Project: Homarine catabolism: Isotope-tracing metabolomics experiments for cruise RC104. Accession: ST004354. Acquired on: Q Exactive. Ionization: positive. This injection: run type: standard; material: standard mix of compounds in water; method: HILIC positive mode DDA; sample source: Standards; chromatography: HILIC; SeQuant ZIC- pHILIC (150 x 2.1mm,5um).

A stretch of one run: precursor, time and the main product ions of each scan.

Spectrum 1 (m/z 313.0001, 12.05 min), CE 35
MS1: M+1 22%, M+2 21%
63.921:12 91.055:100 134.999:12 149.023:42 153.010:15 158.015:31 176.026:33 193.134:13 199.042:13 227.020:13 263.991:15 286.906:43 289.941:20 304.917:44 305.114:15 307.937:19

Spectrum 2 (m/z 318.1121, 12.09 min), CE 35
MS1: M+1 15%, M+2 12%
165.929:3 167.217:4 201.007:6 219.017:8 224.824:6 230.033:11 248.044:39 254.032:18 268.049:8 270.064:19 272.044:16 272.080:14 286.059:7 288.075:18 290.091:74 294.923:5 295.096:65 312.994:12 313.107:100 318.112:14

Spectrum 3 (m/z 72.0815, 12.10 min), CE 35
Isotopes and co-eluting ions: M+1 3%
55.055:23 56.050:1 57.058:8 72.082:100

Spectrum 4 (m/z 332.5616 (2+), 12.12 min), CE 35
74.517:2 74.539:2 97.029:14 106.029:3 123.056:100 124.059:4 127.954:2 136.062:71 216.139:3 218.466:6 218.479:3 232.083:6 244.133:6 292.013:4 302.001:2 309.960:5 310.023:2 310.066:3 327.971:9 348.070:5 428.036:18 446.146:2

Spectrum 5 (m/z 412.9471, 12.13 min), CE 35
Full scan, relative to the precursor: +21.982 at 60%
95.123:42 136.062:57 136.112:43 184.215:50 208.967:46 244.900:53 252.978:68 281.305:54 301.787:43 381.694:56 387.853:47 390.049:100

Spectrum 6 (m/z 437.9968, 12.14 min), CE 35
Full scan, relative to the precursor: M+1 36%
65.888:9 68.892:9 77.894:13 123.056:15 139.817:10 214.258:100 214.271:47 239.149:14 274.960:31 338.148:10 352.910:13

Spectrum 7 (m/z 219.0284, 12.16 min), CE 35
51.055:2 95.050:12 100.025:15 105.045:4 118.035:43 123.040:4 130.035:6 132.051:3 133.017:3 140.931:3 141.001:11 141.051:7 144.928:3 147.991:3 166.002:5 167.999:3 173.005:5 178.002:9 191.015:3 196.013:82 214.023:100 219.029:30

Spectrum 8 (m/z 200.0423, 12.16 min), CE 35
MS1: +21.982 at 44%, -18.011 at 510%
77.056:24 113.108:53 125.019:23 134.144:23 136.000:47 150.976:49 152.974:63 153.010:26 154.010:65 159.016:89 160.029:29 162.837:27 168.987:30 177.026:100 194.987:72

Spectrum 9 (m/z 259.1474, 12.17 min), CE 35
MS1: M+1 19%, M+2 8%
57.071:5 99.052:3 102.853:4 191.957:4 194.966:5 209.968:8 212.962:12 212.976:64 217.159:7 217.994:13 230.987:6 231.174:5 235.992:74 254.003:100 255.006:4

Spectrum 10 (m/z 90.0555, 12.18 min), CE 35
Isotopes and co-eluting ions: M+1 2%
61.029:8 72.045:44 72.081:55 73.085:6 73.964:4 84.971:4 90.055:100

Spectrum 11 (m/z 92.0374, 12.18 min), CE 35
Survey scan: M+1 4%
50.097:7 52.019:100 54.894:8 58.634:7 58.681:7 59.552:7 60.343:7 62.806:7 65.027:16 65.871:8 71.133:7 71.501:8 76.582:7 80.305:7

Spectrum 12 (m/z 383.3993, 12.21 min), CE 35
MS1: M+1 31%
74.975:33 89.991:29 123.048:30 123.056:39 128.085:31 148.915:31 189.016:34 193.134:64 202.936:30 205.181:36 227.027:45 266.958:100 308.936:35 315.965:51 334.929:33 365.208:39

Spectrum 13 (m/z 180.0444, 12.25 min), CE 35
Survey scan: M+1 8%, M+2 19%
110.072:2 116.989:4 122.071:6 134.999:81 137.003:1 140.005:1 153.009:100 155.014:1 158.015:35 176.026:51

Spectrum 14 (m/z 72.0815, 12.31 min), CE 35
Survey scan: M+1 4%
55.055:24 56.050:1 57.058:8 72.081:100

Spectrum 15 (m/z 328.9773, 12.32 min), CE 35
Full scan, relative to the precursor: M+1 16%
65.953:16 73.101:17 78.017:17 79.953:18 88.916:16 242.190:16 248.034:18 276.029:49 276.946:100 302.925:63 317.724:20 318.040:34 327.041:63

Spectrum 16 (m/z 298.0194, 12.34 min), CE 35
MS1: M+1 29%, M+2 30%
52.033:4 77.970:5 118.911:5 188.025:30 189.009:31 189.041:6 216.185:48 241.002:6 248.947:11 251.987:60 266.958:37 269.998:100 274.946:7 274.958:21 274.974:34 275.004:38 275.984:6 289.941:16 292.958:12 293.014:54

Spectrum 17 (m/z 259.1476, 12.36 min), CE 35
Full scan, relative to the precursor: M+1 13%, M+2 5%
64.067:5 67.969:4 69.092:4 113.913:7 183.954:4 194.951:5 194.967:6 209.968:8 212.961:13 212.976:71 217.159:11 217.994:9 235.992:86 254.003:100

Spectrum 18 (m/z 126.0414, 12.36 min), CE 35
65.934:19 84.928:44 84.960:23 85.051:45 101.025:59 102.022:100 102.938:29 103.026:83 119.036:52 120.033:76 121.036:56

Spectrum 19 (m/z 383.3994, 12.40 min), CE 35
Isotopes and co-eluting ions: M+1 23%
59.061:20 65.895:18 89.081:26 193.133:24 214.770:21 216.050:100 216.063:65 235.122:18 248.947:34 257.960:17 266.958:73 276.918:18 290.976:18 301.997:33 308.913:22 308.935:34 315.964:24 371.364:23

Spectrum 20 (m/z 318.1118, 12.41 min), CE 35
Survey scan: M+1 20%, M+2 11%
201.007:9 217.169:10 217.182:12 219.017:12 230.033:15 248.044:41 253.985:9 254.033:19 268.049:6 270.065:16 271.996:11 272.044:15 272.080:19 288.075:14 290.091:68 292.924:6 294.980:6 295.096:65 312.995:9 313.107:100 313.127:6 318.112:19

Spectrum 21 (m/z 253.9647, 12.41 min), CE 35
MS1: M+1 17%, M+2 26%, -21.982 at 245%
62.063:2 65.066:2 81.940:3 82.027:3 130.956:3 167.853:2 207.789:2 212.938:89 230.949:100 232.954:3 248.947:27 248.960:4 253.965:19

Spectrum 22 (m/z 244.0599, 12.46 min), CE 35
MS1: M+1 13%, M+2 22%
68.973:2 69.071:3 78.060:3 78.101:2 84.059:2 92.925:2 128.112:3 180.017:19 196.013:3 198.028:100 203.034:30 218.034:12 218.956:3 221.044:55 226.107:5 226.179:3 244.060:11

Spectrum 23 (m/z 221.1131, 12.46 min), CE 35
57.071:3 120.033:2 156.981:16 162.099:13 174.943:6 174.985:4 174.992:26 179.964:6 179.997:2 180.018:3 192.990:9 194.941:100 197.960:3 197.974:11 198.000:5 198.009:8 198.028:4 204.111:2 211.000:5 212.951:25 216.002:3 216.020:6

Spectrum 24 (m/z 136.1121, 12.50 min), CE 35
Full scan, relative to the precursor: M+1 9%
121.089:2 136.112:100

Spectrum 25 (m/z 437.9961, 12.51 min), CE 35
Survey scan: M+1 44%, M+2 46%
147.193:41 227.055:44 239.149:43 274.961:100

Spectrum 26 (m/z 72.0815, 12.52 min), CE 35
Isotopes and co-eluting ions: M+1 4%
55.055:21 57.058:7 72.081:100

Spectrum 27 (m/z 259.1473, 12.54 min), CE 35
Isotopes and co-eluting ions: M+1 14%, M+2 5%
54.952:7 57.071:8 60.082:10 68.988:8 88.949:7 93.974:6 94.023:6 177.924:7 194.950:9 199.217:7 209.968:16 212.961:18 212.976:100 213.993:7 214.006:9 217.921:34 217.977:9 235.992:72 254.003:22

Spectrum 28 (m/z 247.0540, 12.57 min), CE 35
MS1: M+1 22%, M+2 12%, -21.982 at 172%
77.887:3 128.028:3 128.954:14 136.062:8 197.974:12 198.059:67 216.069:9 220.953:13 221.075:4 223.954:4 224.038:100 242.048:29 247.054:26

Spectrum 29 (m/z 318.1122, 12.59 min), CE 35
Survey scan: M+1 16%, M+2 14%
117.069:3 128.056:3 219.018:5 230.033:6 248.044:38 253.985:4 254.033:20 268.049:7 270.064:12 270.279:3 271.996:12 272.044:13 272.080:15 277.086:3 288.075:13 290.091:62 293.080:6 295.012:3 295.096:55 296.007:8 313.107:100 318.111:14

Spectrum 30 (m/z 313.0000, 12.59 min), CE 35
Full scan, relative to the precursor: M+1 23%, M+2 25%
56.050:8 59.989:6 68.906:5 91.032:5 91.055:52 134.999:7 149.023:20 158.015:19 176.025:29 181.031:7 193.133:9 199.041:8 213.953:100 241.123:6 271.930:7 274.082:8 286.906:26 289.940:21 290.004:13 304.917:24 307.331:6
